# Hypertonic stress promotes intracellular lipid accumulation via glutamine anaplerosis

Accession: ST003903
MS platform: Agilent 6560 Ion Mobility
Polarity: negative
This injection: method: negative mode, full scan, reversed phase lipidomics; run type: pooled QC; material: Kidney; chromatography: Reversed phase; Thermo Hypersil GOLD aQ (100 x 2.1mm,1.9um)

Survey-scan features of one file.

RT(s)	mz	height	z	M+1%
1171	264.9917	1.5e4	-	-
1171	655.0350	1.4e4	-	-
1171	459.0171	1.4e4	-	-
1171	245.0011	1.4e4	-	-
1171	251.0016	1.2e4	-	-
1171	166.9942	9.1e3	-	-
1171	170.9874	9.1e3	-	-
1172	525.0218	1.5e4	-	-
1172	279.0026	1.1e4	-	-
1172	1191.0783	7.7e3	-	-
1173	241.0064	1.5e4	-	-
1173	244.9958	1.5e4	-	-
1173	219.0034	1.2e4	-	-
1173	202.9946	7.7e3	-	-
1174	210.9999	1.1e4	-	-
1175	431.0131	1.7e4	-	-
1175	224.9980	1.4e4	-	-
1176	336.9998	1.6e4	-	-
1176	254.9955	1.4e4	-	-
1177	319.0024	2.2e4	-	-
1177	242.9910	1.7e4	-	-
1178	369.0067	1.7e4	-	-
1179	369.0023	1.7e4	-	-
1179	212.9986	1.1e4	-	-
1182	355.0132	2.1e4	-	-
1182	266.9982	1.3e4	-	-
1182	238.9950	8.2e3	-	-
1183	397.0127	1.6e4	-	-
1183	233.0038	1.1e4	-	-
1183	265.0084	1.0e4	-	-
1184	308.9999	2.4e4	-	-
1185	521.0224	1.4e4	-	-
1185	1177.0777	8.4e3	-	-
1185	373.1858	8.3e3	-	-
1186	271.0040	1.2e4	-	-
1186	205.0063	8.6e3	-	-
1187	185.0815	9.7e3	-	-
1187	1109.0724	8.7e3	-	-
1188	347.0058	1.3e4	-	-
1188	267.0056	1.1e4	-	-
1188	1069.0700	9.5e3	-	-
1188	260.9953	9.5e3	-	-
1189	423.0106	2.0e4	-	-
1189	689.0385	1.5e4	-	-
1189	799.0485	1.3e4	-	-
1190	230.9875	1.4e4	-	-
1191	975.0615	1.1e4	-	-
1192	367.0091	1.5e4	-	-
1192	243.0044	1.1e4	-	-
1192	253.0085	7.8e3	-	-
1193	325.0017	1.6e4	-	-
1193	242.9873	1.5e4	-	-
1193	238.9949	9.4e3	-	-
1194	561.0277	1.6e4	-	-
1194	262.9931	1.3e4	-	-
1194	263.0094	1.1e4	-	-
1195	741.0410	1.4e4	-	-
1195	813.0495	1.3e4	-	-
1195	214.9954	1.1e4	-	-
1195	166.9937	1.0e4	-	-
1195	162.9977	8.3e3	-	-
1195	243.1232	8.1e3	-	-
1196	286.9987	1.9e4	-	-
1196	273.0151	1.4e4	-	-
1196	272.9963	1.4e4	-	-
1196	945.0582	1.2e4	-	-
1196	266.9992	1.1e4	-	-
1196	265.0081	9.2e3	-	-
1196	207.0045	8.8e3	-	-
1196	170.9880	7.8e3	-	-
1197	1139.0751	9.0e3	-	-
1197	206.9882	8.7e3	-	-
1198	365.0117	1.5e4	-	-
1199	531.0219	1.6e4	-	-
1199	201.1128	1.1e4	-	-
1199	304.9970	1.5e4	-	-
1199	273.0084	1.4e4	-	-
1199	178.9943	9.3e3	-	-
1200	292.9983	1.3e4	-	-
1201	295.0004	1.4e4	-	-
1201	305.0202	1.2e4	-	-
1202	363.0082	1.8e4	-	-
1203	236.9968	1.8e4	-	-
1203	246.9999	1.5e4	-	-
1204	565.0263	1.6e4	-	-
1204	651.0336	1.5e4	-	-
1204	327.0013	1.4e4	-	-
1204	1191.0804	7.7e3	-	-
1205	421.1878	2.0e4	-	-
1205	663.0339	1.4e4	-	-
1205	279.0013	1.2e4	-	-
1205	255.0033	1.1e4	-	-
1206	299.0002	1.6e4	-	-
1206	264.9951	1.5e4	-	-
1206	315.0063	1.4e4	-	-
1207	539.0250	1.4e4	-	-
1208	274.9952	1.5e4	-	-
1208	265.0086	1.1e4	-	-
1209	299.1494	8.3e3	-	-
1210	221.0028	7.9e3	-	-
